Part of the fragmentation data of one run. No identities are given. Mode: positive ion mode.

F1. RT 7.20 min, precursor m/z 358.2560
[121.104 : 7; 125.066 : 13; 168.123 : 7; 173.048 : 7; 177.130 : 13; 194.131 : 30; 198.093 : 10; 226.073 : 6; 270.146 : 8; 276.207 : 100; 277.159 : 9; 287.154 : 7; 317.182 : 11; 341.197 : 14]

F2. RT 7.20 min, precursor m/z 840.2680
[365.127 : 1; 840.268 : 100]

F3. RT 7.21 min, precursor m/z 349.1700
[91.057 : 57; 106.037 : 45; 115.070 : 53; 147.086 : 54; 149.037 : 51; 229.162 : 53; 245.012 : 43; 267.218 : 89; 287.261 : 65; 293.232 : 51; 303.191 : 77; 309.146 : 61; 331.189 : 56; 349.166 : 100]

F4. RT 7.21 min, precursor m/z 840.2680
[839.229 : 1; 839.267 : 12; 839.480 : 1; 840.270 : 100; 840.425 : 1; 840.474 : 3]

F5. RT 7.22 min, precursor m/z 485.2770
[147.082 : 37; 167.080 : 28; 263.146 : 26; 265.111 : 41; 284.161 : 43; 296.109 : 25; 297.229 : 28; 340.267 : 48; 357.232 : 26; 390.883 : 40; 403.216 : 48; 403.231 : 100; 404.148 : 36; 404.226 : 52]

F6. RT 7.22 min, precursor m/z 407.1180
[115.076 : 43; 146.981 : 14; 167.057 : 8; 191.056 : 7; 216.170 : 8; 221.056 : 100; 236.045 : 7; 293.078 : 23; 293.090 : 12; 345.247 : 9; 347.094 : 7; 349.193 : 16; 389.231 : 10; 389.276 : 9]

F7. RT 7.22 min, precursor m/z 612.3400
[99.040 : 16; 99.047 : 100; 99.084 : 13; 130.070 : 13; 143.071 : 13; 259.150 : 18; 260.164 : 14; 303.175 : 18; 357.064 : 14; 451.036 : 10; 489.260 : 13; 489.287 : 21; 509.735 : 10; 511.254 : 9]

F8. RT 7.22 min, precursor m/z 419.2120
[121.110 : 52; 139.078 : 45; 145.019 : 41; 180.080 : 51; 183.055 : 48; 193.084 : 49; 240.239 : 62; 261.144 : 67; 275.114 : 44; 320.136 : 48; 359.183 : 56; 361.200 : 41; 379.173 : 100; 401.232 : 44]

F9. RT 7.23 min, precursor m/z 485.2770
[95.097 : 21; 166.121 : 23; 222.097 : 22; 240.136 : 25; 241.142 : 19; 243.141 : 44; 252.148 : 32; 255.187 : 37; 357.219 : 38; 363.142 : 35; 403.222 : 100; 403.239 : 43; 444.293 : 20; 471.205 : 21]

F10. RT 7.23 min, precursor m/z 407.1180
[115.078 : 44; 116.080 : 10; 146.976 : 9; 149.024 : 9; 149.072 : 11; 221.059 : 100; 271.184 : 15; 276.114 : 13; 276.853 : 10; 293.072 : 36; 293.086 : 17; 307.143 : 10; 307.163 : 12; 320.099 : 10]

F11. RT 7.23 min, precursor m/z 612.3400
[99.046 : 30; 99.052 : 12; 133.084 : 12; 133.093 : 14; 207.063 : 9; 215.136 : 11; 231.125 : 10; 233.124 : 16; 303.182 : 9; 335.224 : 9; 372.312 : 10; 372.332 : 7; 531.203 : 7; 612.334 : 100]

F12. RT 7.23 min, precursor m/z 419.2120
[83.054 : 10; 114.027 : 10; 149.024 : 8; 149.030 : 11; 207.065 : 8; 257.104 : 9; 259.126 : 14; 317.229 : 13; 337.169 : 13; 361.190 : 14; 361.223 : 14; 375.273 : 9; 401.203 : 9; 419.207 : 100]

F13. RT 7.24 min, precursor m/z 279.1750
[115.050 : 18; 173.056 : 9; 201.047 : 100; 202.049 : 7; 202.057 : 4]

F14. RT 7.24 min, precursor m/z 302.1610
[69.042 : 47; 88.084 : 68; 129.071 : 36; 139.124 : 50; 141.068 : 42; 159.091 : 55; 181.124 : 38; 191.153 : 32; 201.171 : 32; 211.153 : 50; 217.121 : 34; 219.113 : 44; 220.118 : 100; 241.199 : 45]

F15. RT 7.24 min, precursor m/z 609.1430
[149.025 : 10; 149.032 : 7; 157.045 : 10; 179.031 : 91; 207.065 : 12; 207.074 : 12; 265.096 : 14; 265.111 : 100; 345.048 : 7; 345.208 : 7; 385.083 : 20; 453.121 : 25; 521.284 : 7; 588.838 : 9]

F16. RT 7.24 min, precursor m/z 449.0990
[149.027 : 24; 167.119 : 17; 207.064 : 75; 229.045 : 100; 229.101 : 17; 230.058 : 15; 278.147 : 17; 281.131 : 18; 303.160 : 14; 324.169 : 17; 337.037 : 21; 362.182 : 28; 387.256 : 23; 391.212 : 16]

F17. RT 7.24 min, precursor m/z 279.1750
[115.050 : 13; 115.056 : 5; 201.047 : 100; 202.051 : 8]

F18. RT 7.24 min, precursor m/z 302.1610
[91.060 : 58; 105.072 : 57; 121.101 : 39; 130.970 : 37; 136.093 : 100; 159.113 : 37; 169.096 : 74; 169.104 : 49; 186.110 : 47; 189.049 : 59; 221.059 : 44; 284.093 : 37; 284.170 : 45; 285.119 : 55]

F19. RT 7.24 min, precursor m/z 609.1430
[149.018 : 11; 149.029 : 10; 157.046 : 9; 157.062 : 9; 179.033 : 89; 180.041 : 10; 207.066 : 12; 265.107 : 100; 266.107 : 9; 379.134 : 9; 385.098 : 37; 386.097 : 9; 453.126 : 27; 600.305 : 12]

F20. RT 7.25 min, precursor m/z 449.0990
[207.064 : 67; 207.076 : 87; 209.088 : 58; 229.047 : 100; 229.056 : 44; 261.110 : 31; 263.166 : 37; 270.160 : 28; 361.238 : 28; 387.248 : 44; 403.121 : 40; 431.175 : 26; 431.283 : 31; 432.249 : 41]

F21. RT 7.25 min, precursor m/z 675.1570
[149.024 : 22; 193.063 : 20; 237.077 : 20; 251.094 : 100; 279.177 : 13; 356.189 : 12; 452.211 : 13; 503.321 : 18; 518.490 : 17; 546.034 : 25; 577.283 : 12; 617.321 : 13; 657.151 : 12; 669.663 : 15]

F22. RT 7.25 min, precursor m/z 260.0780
[105.035 : 7; 127.054 : 21; 154.066 : 79; 155.073 : 9; 162.089 : 4; 182.061 : 100; 183.065 : 22; 242.098 : 47; 243.101 : 7]

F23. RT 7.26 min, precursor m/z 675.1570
[149.030 : 41; 193.051 : 100; 237.075 : 42; 251.089 : 80; 251.104 : 47; 326.022 : 42; 379.754 : 44; 397.049 : 42; 439.187 : 68; 553.119 : 49; 566.041 : 51; 605.353 : 48; 645.877 : 43; 657.334 : 51]

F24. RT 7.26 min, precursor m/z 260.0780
[127.056 : 16; 128.064 : 6; 154.065 : 74; 155.068 : 6; 182.061 : 100; 183.062 : 5; 241.094 : 5; 242.099 : 49; 243.102 : 6]

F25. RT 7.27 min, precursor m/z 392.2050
[113.057 : 23; 113.064 : 100; 114.061 : 17; 135.931 : 14; 149.110 : 14; 179.108 : 11; 204.061 : 14; 288.203 : 14; 297.112 : 11; 331.225 : 16; 331.262 : 15; 335.229 : 15; 340.409 : 16; 392.204 : 16]

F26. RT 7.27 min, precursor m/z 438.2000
[112.111 : 13; 149.030 : 12; 192.028 : 8; 237.128 : 8; 253.149 : 13; 269.191 : 11; 295.244 : 9; 336.174 : 10; 394.203 : 100; 395.189 : 8; 397.168 : 18; 397.200 : 8; 420.255 : 8; 421.132 : 13]

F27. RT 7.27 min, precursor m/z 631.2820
[133.084 : 50; 236.069 : 53; 267.115 : 48; 267.196 : 90; 421.150 : 51; 427.150 : 56; 468.087 : 52; 570.327 : 52; 585.191 : 67; 585.361 : 53; 587.283 : 77; 597.743 : 100; 606.974 : 71; 613.283 : 49]

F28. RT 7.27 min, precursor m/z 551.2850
[99.045 : 15; 133.086 : 5; 149.030 : 7; 208.076 : 6; 265.108 : 9; 326.026 : 6; 339.165 : 5; 421.266 : 5; 493.190 : 6; 511.160 : 100; 512.164 : 5; 526.290 : 5; 540.258 : 6; 551.285 : 47]

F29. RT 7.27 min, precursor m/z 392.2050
[113.061 : 89; 159.087 : 53; 264.006 : 100; 288.222 : 59; 305.247 : 81; 305.263 : 84; 311.201 : 73; 324.167 : 53; 335.209 : 63; 347.276 : 95; 351.222 : 68; 375.174 : 57; 375.230 : 96; 392.210 : 85]

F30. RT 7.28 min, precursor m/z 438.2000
[149.047 : 26; 174.064 : 25; 189.095 : 20; 265.111 : 18; 274.115 : 30; 326.112 : 25; 336.150 : 19; 336.173 : 26; 351.141 : 22; 381.071 : 20; 381.237 : 19; 394.207 : 100; 395.210 : 54; 420.244 : 22]

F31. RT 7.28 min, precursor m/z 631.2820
[133.085 : 16; 374.209 : 17; 449.214 : 16; 453.957 : 15; 538.282 : 24; 547.279 : 18; 562.290 : 22; 563.387 : 17; 582.836 : 27; 589.347 : 25; 590.327 : 15; 597.833 : 18; 602.816 : 18; 631.283 : 100]

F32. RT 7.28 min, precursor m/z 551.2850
[99.046 : 17; 131.075 : 9; 231.105 : 7; 265.109 : 11; 333.210 : 9; 337.021 : 8; 403.258 : 7; 423.253 : 7; 424.205 : 8; 474.157 : 9; 511.162 : 100; 516.783 : 7; 523.273 : 7; 543.812 : 10]

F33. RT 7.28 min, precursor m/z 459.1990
[149.022 : 10; 177.178 : 9; 205.096 : 14; 215.089 : 20; 215.100 : 10; 246.202 : 9; 276.204 : 10; 336.170 : 12; 343.138 : 45; 344.137 : 14; 357.154 : 18; 357.171 : 10; 403.168 : 8; 459.205 : 100]

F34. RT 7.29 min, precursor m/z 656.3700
[99.047 : 100; 133.085 : 21; 136.106 : 10; 177.120 : 11; 231.127 : 18; 232.126 : 14; 259.158 : 18; 303.179 : 56; 322.151 : 16; 585.369 : 43; 586.374 : 21; 606.738 : 10; 629.007 : 12; 639.362 : 11]

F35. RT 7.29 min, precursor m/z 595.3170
[89.058 : 25; 89.066 : 21; 99.044 : 100; 179.098 : 18; 221.135 : 26; 247.100 : 20; 253.151 : 37; 266.117 : 19; 460.198 : 20; 533.127 : 25; 546.407 : 18; 548.342 : 21; 567.300 : 32; 577.300 : 19]

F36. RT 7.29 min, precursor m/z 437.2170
[91.057 : 60; 112.113 : 68; 151.105 : 65; 185.087 : 67; 188.034 : 62; 189.060 : 100; 234.112 : 60; 294.122 : 97; 349.174 : 65; 375.957 : 62; 379.213 : 62; 401.151 : 60; 419.256 : 72; 420.304 : 77]

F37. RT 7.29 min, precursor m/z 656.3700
[89.062 : 11; 99.044 : 100; 133.082 : 23; 133.089 : 21; 143.071 : 18; 231.162 : 15; 259.166 : 23; 303.175 : 20; 303.187 : 13; 357.199 : 18; 489.270 : 17; 585.366 : 14; 639.359 : 28; 656.369 : 47]

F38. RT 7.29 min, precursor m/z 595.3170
[89.064 : 8; 99.042 : 12; 155.113 : 7; 177.108 : 7; 208.079 : 12; 209.068 : 7; 265.117 : 13; 321.191 : 7; 366.994 : 8; 381.180 : 7; 401.215 : 12; 497.248 : 9; 533.141 : 16; 595.320 : 100]

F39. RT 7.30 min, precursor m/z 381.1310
[89.059 : 9; 127.078 : 8; 129.048 : 57; 129.055 : 100; 141.144 : 10; 158.977 : 11; 183.125 : 12; 191.074 : 8; 210.149 : 8; 219.175 : 10; 223.143 : 10; 285.141 : 15; 307.233 : 8; 307.263 : 8]

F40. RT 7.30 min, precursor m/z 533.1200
[157.058 : 50; 173.088 : 71; 207.065 : 75; 252.163 : 47; 269.041 : 100; 309.068 : 81; 369.123 : 40; 406.207 : 68; 427.253 : 44; 435.169 : 49; 475.119 : 41; 476.092 : 64; 516.232 : 53; 523.778 : 63]

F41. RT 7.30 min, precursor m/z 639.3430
[89.059 : 26; 99.045 : 100; 133.083 : 31; 145.108 : 30; 150.141 : 33; 177.069 : 42; 279.183 : 26; 414.162 : 28; 495.292 : 22; 522.173 : 65; 545.320 : 25; 599.346 : 24; 611.353 : 30; 627.945 : 28]

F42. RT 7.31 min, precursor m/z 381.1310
[121.037 : 5; 129.053 : 100; 168.039 : 13; 179.090 : 7; 237.081 : 7; 243.158 : 6; 253.130 : 7; 254.877 : 5; 283.103 : 5; 317.082 : 5; 319.228 : 7; 323.225 : 6; 335.250 : 7; 341.172 : 11]

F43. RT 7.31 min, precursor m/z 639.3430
[99.045 : 100; 99.078 : 22; 133.089 : 63; 143.073 : 26; 207.071 : 22; 211.147 : 22; 249.125 : 23; 259.163 : 27; 273.097 : 25; 279.130 : 43; 389.181 : 77; 419.707 : 33; 560.756 : 25; 580.315 : 72]

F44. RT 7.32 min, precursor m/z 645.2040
[157.048 : 100; 157.055 : 43; 189.055 : 45; 207.070 : 43; 247.090 : 38; 335.184 : 28; 359.187 : 33; 413.124 : 68; 428.805 : 28; 471.172 : 33; 494.273 : 50; 528.005 : 27; 543.330 : 71; 566.051 : 33]

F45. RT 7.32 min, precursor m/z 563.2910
[144.080 : 11; 149.022 : 11; 149.033 : 15; 199.997 : 9; 207.064 : 30; 207.078 : 13; 244.103 : 12; 265.106 : 53; 265.115 : 23; 302.851 : 8; 323.150 : 9; 373.166 : 9; 556.287 : 8; 563.288 : 100]

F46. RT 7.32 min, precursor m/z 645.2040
[99.010 : 36; 149.024 : 25; 157.049 : 88; 207.065 : 100; 207.075 : 61; 247.101 : 67; 413.133 : 25; 471.164 : 27; 497.247 : 25; 541.178 : 26; 559.116 : 29; 565.144 : 33; 587.183 : 42; 645.210 : 32]

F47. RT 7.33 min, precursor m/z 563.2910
[149.023 : 22; 194.152 : 6; 207.064 : 26; 207.074 : 13; 222.095 : 6; 257.049 : 6; 265.092 : 7; 265.109 : 47; 279.120 : 9; 323.161 : 7; 436.894 : 9; 517.273 : 6; 545.286 : 17; 563.298 : 100]

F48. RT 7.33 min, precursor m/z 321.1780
[55.058 : 11; 91.057 : 8; 112.050 : 12; 123.120 : 9; 134.103 : 14; 140.035 : 100; 140.050 : 27; 159.057 : 11; 164.040 : 12; 219.133 : 8; 222.116 : 8; 222.134 : 16; 263.168 : 30; 303.268 : 9]

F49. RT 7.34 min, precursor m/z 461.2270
[98.028 : 39; 137.064 : 55; 229.069 : 40; 265.122 : 63; 290.152 : 61; 333.151 : 38; 338.078 : 100; 339.075 : 39; 373.229 : 36; 373.242 : 57; 379.111 : 62; 415.209 : 39; 421.210 : 40; 443.254 : 49]

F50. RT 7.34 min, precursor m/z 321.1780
[105.035 : 14; 107.084 : 23; 140.032 : 100; 140.040 : 38; 157.059 : 20; 157.102 : 14; 179.099 : 21; 216.092 : 17; 222.113 : 57; 229.109 : 30; 257.086 : 15; 263.159 : 37; 263.172 : 29; 264.180 : 18]

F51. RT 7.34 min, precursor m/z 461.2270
[179.160 : 17; 195.108 : 20; 277.180 : 14; 338.080 : 15; 338.096 : 23; 354.157 : 14; 373.237 : 16; 379.131 : 31; 379.254 : 18; 380.100 : 39; 380.148 : 19; 381.931 : 16; 421.235 : 15; 461.231 : 100]

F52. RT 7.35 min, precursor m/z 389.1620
[112.116 : 62; 160.089 : 55; 201.091 : 54; 227.143 : 68; 236.159 : 79; 247.228 : 60; 284.092 : 57; 319.139 : 54; 327.027 : 68; 329.143 : 87; 330.217 : 52; 331.155 : 96; 332.129 : 59; 349.159 : 100]

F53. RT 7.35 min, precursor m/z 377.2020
[160.123 : 16; 197.091 : 18; 215.093 : 23; 239.125 : 15; 241.153 : 15; 250.113 : 19; 253.112 : 15; 263.171 : 13; 265.106 : 13; 286.153 : 16; 294.826 : 22; 359.229 : 16; 359.294 : 29; 377.206 : 100]

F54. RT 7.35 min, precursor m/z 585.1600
[173.126 : 34; 175.112 : 41; 207.070 : 100; 265.105 : 52; 357.727 : 43; 360.192 : 84; 368.019 : 48; 397.182 : 44; 469.090 : 55; 483.233 : 87; 497.222 : 62; 545.135 : 42; 567.229 : 60; 577.801 : 34]

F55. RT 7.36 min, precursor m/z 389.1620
[167.101 : 58; 179.069 : 66; 191.082 : 55; 216.044 : 69; 217.114 : 60; 226.051 : 73; 230.090 : 63; 271.058 : 58; 275.131 : 85; 277.165 : 64; 290.144 : 61; 307.182 : 66; 329.146 : 100; 329.225 : 57]

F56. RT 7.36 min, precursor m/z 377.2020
[91.056 : 22; 125.034 : 30; 125.066 : 31; 167.092 : 24; 185.086 : 26; 249.091 : 23; 289.177 : 27; 290.193 : 27; 303.208 : 26; 318.173 : 30; 320.185 : 24; 331.234 : 24; 336.169 : 29; 377.202 : 100]

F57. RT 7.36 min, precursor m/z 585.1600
[117.061 : 100; 265.101 : 61; 286.090 : 39; 289.184 : 39; 333.768 : 68; 390.275 : 79; 403.125 : 43; 413.224 : 45; 443.041 : 48; 495.090 : 47; 525.251 : 41; 527.793 : 79; 544.152 : 92; 545.111 : 49]

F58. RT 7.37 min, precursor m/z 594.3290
[144.065 : 4; 207.070 : 5; 265.105 : 6; 313.078 : 9; 313.136 : 5; 322.070 : 9; 353.008 : 6; 357.208 : 4; 420.738 : 7; 511.161 : 100; 553.255 : 5; 565.808 : 5; 576.327 : 4; 591.334 : 5]

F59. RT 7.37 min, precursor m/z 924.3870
[511.159 : 100; 512.164 : 22]

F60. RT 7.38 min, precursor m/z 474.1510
[150.030 : 49; 151.031 : 40; 189.052 : 32; 191.061 : 100; 210.071 : 49; 233.092 : 31; 298.048 : 40; 300.046 : 45; 341.101 : 37; 357.088 : 71; 358.101 : 53; 429.269 : 34; 429.310 : 36; 457.259 : 32]

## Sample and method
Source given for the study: cover crops
Preparation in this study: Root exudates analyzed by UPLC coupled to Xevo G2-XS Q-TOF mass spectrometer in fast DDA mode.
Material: root exudate
Project: CoverCrop RootExudates LCMS/MS DDA
MassIVE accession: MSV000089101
